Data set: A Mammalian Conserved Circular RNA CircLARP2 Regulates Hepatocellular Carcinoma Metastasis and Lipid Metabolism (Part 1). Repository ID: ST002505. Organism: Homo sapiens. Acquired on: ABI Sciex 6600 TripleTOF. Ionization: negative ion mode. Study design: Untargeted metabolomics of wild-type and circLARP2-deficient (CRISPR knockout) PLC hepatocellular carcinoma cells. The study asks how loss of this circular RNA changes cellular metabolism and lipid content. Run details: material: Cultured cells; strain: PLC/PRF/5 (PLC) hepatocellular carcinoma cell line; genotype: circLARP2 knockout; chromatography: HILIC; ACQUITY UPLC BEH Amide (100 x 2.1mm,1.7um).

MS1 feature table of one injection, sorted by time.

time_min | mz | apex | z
9.88 | 1552.134 | 2.1e5 | -
9.88 | 1646.161 | 2.0e5 | 1
9.88 | 303.234 | 1.6e5 | -
9.90 | 875.570 | 1.0e6 | 1
9.90 | 1548.114 | 8.8e5 | 1
9.90 | 1480.078 | 7.3e5 | -
9.90 | 764.139 | 3.0e5 | -
9.90 | 1568.128 | 2.1e5 | -
9.92 | 1510.091 | 8.5e5 | 1
9.92 | 1608.148 | 2.5e5 | -
9.93 | 1506.110 | 9.0e5 | 1
9.93 | 1574.142 | 8.5e5 | 1
9.93 | 863.562 | 6.8e5 | -
9.93 | 820.551 | 4.3e5 | 1
9.93 | 1460.075 | 4.1e5 | 1
9.93 | 670.485 | 3.7e5 | -
9.93 | 1456.071 | 2.2e5 | -
9.95 | 1530.095 | 1.2e6 | 1
9.95 | 1512.086 | 1.2e6 | 1
9.95 | 1536.128 | 1.2e6 | 1
9.95 | 858.553 | 9.8e5 | 1
9.95 | 1557.122 | 7.0e5 | 1
9.97 | 1482.109 | 6.4e5 | 1
9.97 | 876.473 | 4.6e5 | -
9.97 | 217.845 | 2.3e5 | -
9.98 | 1438.069 | 9.1e5 | 1
9.98 | 1504.080 | 5.0e5 | 1
9.98 | 1516.016 | 2.6e5 | -
9.98 | 217.842 | 2.4e5 | -
10.00 | 1538.111 | 1.2e6 | 1
10.00 | 848.583 | 1.0e6 | 1
10.00 | 327.234 | 5.4e5 | -
10.00 | 1436.867 | 4.5e5 | 1
10.00 | 1517.020 | 4.3e5 | -
10.00 | 436.285 | 3.8e5 | -
10.00 | 1561.070 | 2.4e5 | -
10.01 | 794.573 | 9.2e5 | -
10.01 | 877.476 | 2.2e5 | -
10.01 | 491.362 | 1.8e5 | -
10.03 | 1464.084 | 9.9e5 | 1
10.03 | 1488.070 | 7.3e5 | 1
10.03 | 1559.127 | 2.2e5 | -
10.05 | 840.577 | 1.1e6 | 1
10.05 | 1410.851 | 3.4e5 | -
10.05 | 1600.157 | 3.1e5 | 1
10.05 | 293.177 | 1.7e5 | -
10.05 | 770.567 | 1.7e5 | -
10.06 | 837.551 | 5.4e5 | -
10.06 | 1546.062 | 5.2e5 | 1
10.06 | 801.567 | 4.8e5 | -
10.06 | 885.567 | 3.8e5 | -
10.06 | 1562.141 | 3.5e5 | 1
10.06 | 772.128 | 3.0e5 | -
10.06 | 809.516 | 2.9e5 | -
10.08 | 840.519 | 1.1e6 | 1
10.08 | 1544.114 | 1.1e6 | 1
10.08 | 866.595 | 9.7e5 | 1
10.08 | 726.511 | 9.1e5 | 1
10.08 | 522.491 | 7.0e5 | 1
10.08 | 1486.090 | 2.7e5 | 1
10.08 | 1091.725 | 2.2e5 | -
10.08 | 462.301 | 1.4e5 | -
10.10 | 1534.147 | 1.2e6 | 1
10.10 | 1588.157 | 4.4e5 | 1
10.10 | 1137.729 | 4.2e5 | 1
10.10 | 1512.105 | 3.6e5 | 1
10.10 | 1533.116 | 3.6e5 | -
10.10 | 808.515 | 3.4e5 | -
10.10 | 902.491 | 2.6e5 | -
10.10 | 1510.127 | 2.4e5 | -
10.11 | 1490.101 | 1.2e6 | 1
10.11 | 884.568 | 8.3e5 | -
10.11 | 800.547 | 4.6e5 | -
10.11 | 700.575 | 4.3e5 | 1
10.11 | 1478.119 | 2.9e5 | 1
10.11 | 1207.773 | 1.8e5 | -
10.11 | 806.551 | 1.6e5 | -
10.11 | 816.134 | 1.5e5 | -
10.11 | 815.553 | 1.4e5 | -
10.13 | 1480.140 | 9.6e5 | 1
10.13 | 795.577 | 4.2e5 | -
10.13 | 1458.094 | 4.0e5 | -
10.13 | 762.945 | 3.4e5 | 1
10.13 | 1541.113 | 3.2e5 | 1
10.13 | 762.170 | 2.7e5 | -
10.13 | 892.611 | 2.5e5 | -
10.13 | 1440.086 | 2.2e5 | -
10.13 | 1555.152 | 2.2e5 | -
10.13 | 835.535 | 1.9e5 | -
10.14 | 830.552 | 9.5e5 | 1
10.14 | 1462.884 | 8.0e5 | 1
10.14 | 1584.153 | 3.4e5 | 1
10.14 | 1572.158 | 3.1e5 | -
10.14 | 1504.134 | 3.0e5 | -
10.14 | 781.577 | 2.0e5 | -
10.16 | 1530.155 | 8.2e5 | 1
10.16 | 1516.110 | 3.8e5 | -
10.16 | 826.561 | 1.9e5 | -
10.18 | 1556.171 | 6.4e5 | 1
10.18 | 552.502 | 5.6e5 | 1
10.18 | 880.570 | 5.1e5 | 1
10.18 | 832.514 | 4.8e5 | 1
10.18 | 688.531 | 4.8e5 | 1
10.18 | 598.507 | 4.6e5 | -
10.18 | 1580.166 | 3.4e5 | 1
10.18 | 1507.156 | 3.1e5 | -
10.18 | 1050.697 | 2.6e5 | -
10.18 | 1554.149 | 2.6e5 | -
10.18 | 1583.182 | 2.1e5 | -
10.19 | 1096.704 | 1.2e6 | 1
10.19 | 676.494 | 4.5e5 | 1
10.19 | 1436.869 | 3.3e5 | 1
10.21 | 906.584 | 5.6e5 | 1
10.21 | 1656.159 | 3.5e5 | 1
10.21 | 1653.100 | 2.3e5 | 1
10.23 | 1681.170 | 4.8e5 | 1
10.23 | 1776.142 | 3.9e5 | 1
10.23 | 1629.128 | 2.9e5 | 1
10.23 | 1017.528 | 2.6e5 | 1
10.23 | 1582.176 | 2.0e5 | -
10.23 | 1637.104 | 1.9e5 | 1
10.24 | 1605.138 | 6.7e5 | 1
10.24 | 231.932 | 4.9e5 | -
10.24 | 206.973 | 3.3e5 | -
10.24 | 874.600 | 2.4e5 | -
10.24 | 1659.149 | 2.1e5 | 1
10.24 | 1561.163 | 1.6e5 | -
10.24 | 1023.545 | 1.2e5 | -
10.26 | 798.569 | 7.9e5 | 1
10.26 | 710.516 | 2.1e5 | -
10.26 | 1622.170 | 1.7e5 | 1
10.28 | 946.584 | 3.5e5 | 1
10.28 | 1596.159 | 3.1e5 | 1
10.29 | 758.584 | 5.4e5 | 1
10.29 | 896.567 | 4.0e5 | -
10.29 | 1611.090 | 2.4e5 | 1
10.29 | 845.601 | 2.3e5 | -
10.29 | 783.575 | 1.6e5 | -
10.31 | 958.522 | 5.7e5 | 2
10.31 | 740.489 | 5.2e5 | 1
10.31 | 1556.108 | 5.0e5 | 1
10.31 | 1517.117 | 2.8e5 | -
10.31 | 1390.070 | 2.6e5 | 1
10.31 | 687.501 | 2.2e5 | -
10.31 | 822.568 | 2.2e5 | -
10.31 | 1488.048 | 1.2e5 | -
10.32 | 1506.092 | 9.7e5 | 1
10.32 | 939.600 | 4.0e5 | 1
10.32 | 1469.018 | 3.2e5 | -
10.32 | 736.531 | 2.9e5 | 1
10.32 | 1416.084 | 2.4e5 | -
10.32 | 770.499 | 1.7e5 | -
10.34 | 774.570 | 1.1e6 | -
10.34 | 1396.021 | 1.0e6 | 1
10.34 | 722.864 | 8.2e5 | 1
10.34 | 852.476 | 5.5e5 | 1
10.34 | 1426.037 | 4.5e5 | 1
10.34 | 690.548 | 4.3e5 | 1
10.34 | 1464.059 | 3.8e5 | 1
10.34 | 1582.126 | 3.4e5 | 1
10.34 | 1490.081 | 3.4e5 | -
10.34 | 491.362 | 1.7e5 | -
10.34 | 1514.085 | 1.6e5 | 1
10.36 | 1466.103 | 1.0e6 | 1
10.36 | 722.150 | 7.0e5 | -
10.36 | 1532.108 | 5.9e5 | 1
10.36 | 303.234 | 5.5e5 | -
10.36 | 436.285 | 4.3e5 | -
10.36 | 857.606 | 3.2e5 | -
10.36 | 418.274 | 1.7e5 | -
10.37 | 1422.037 | 7.2e5 | 1
10.37 | 1452.060 | 3.0e5 | -
10.37 | 789.631 | 2.1e5 | -
10.39 | 816.520 | 1.1e6 | 1
10.39 | 1498.065 | 7.9e5 | 1
10.39 | 1492.116 | 7.2e5 | 1
10.39 | 820.589 | 3.7e5 | -
10.39 | 1559.128 | 3.4e5 | -
10.39 | 233.155 | 1.2e5 | -
10.40 | 688.531 | 8.1e5 | 1
10.40 | 838.560 | 8.1e5 | 1
10.40 | 888.616 | 6.0e5 | 1
10.40 | 754.578 | 4.4e5 | 1
10.40 | 1584.139 | 2.3e5 | -
10.42 | 846.551 | 9.4e5 | 1
10.42 | 1479.138 | 6.4e5 | 1
10.42 | 1522.141 | 6.2e5 | 1
10.42 | 1453.116 | 3.8e5 | 1
10.42 | 748.899 | 3.7e5 | -
10.42 | 1463.092 | 2.8e5 | 1
10.42 | 1521.117 | 2.6e5 | -
10.42 | 719.491 | 2.2e5 | -
10.43 | 1548.161 | 6.6e5 | 1
10.43 | 1511.164 | 3.8e5 | -
10.43 | 1615.173 | 2.8e5 | -
10.45 | 1510.133 | 9.8e5 | -
10.45 | 1623.150 | 4.9e5 | 1
10.45 | 1432.078 | 4.6e5 | 1
10.47 | 1488.105 | 4.9e5 | 1
10.47 | 1603.176 | 4.4e5 | -
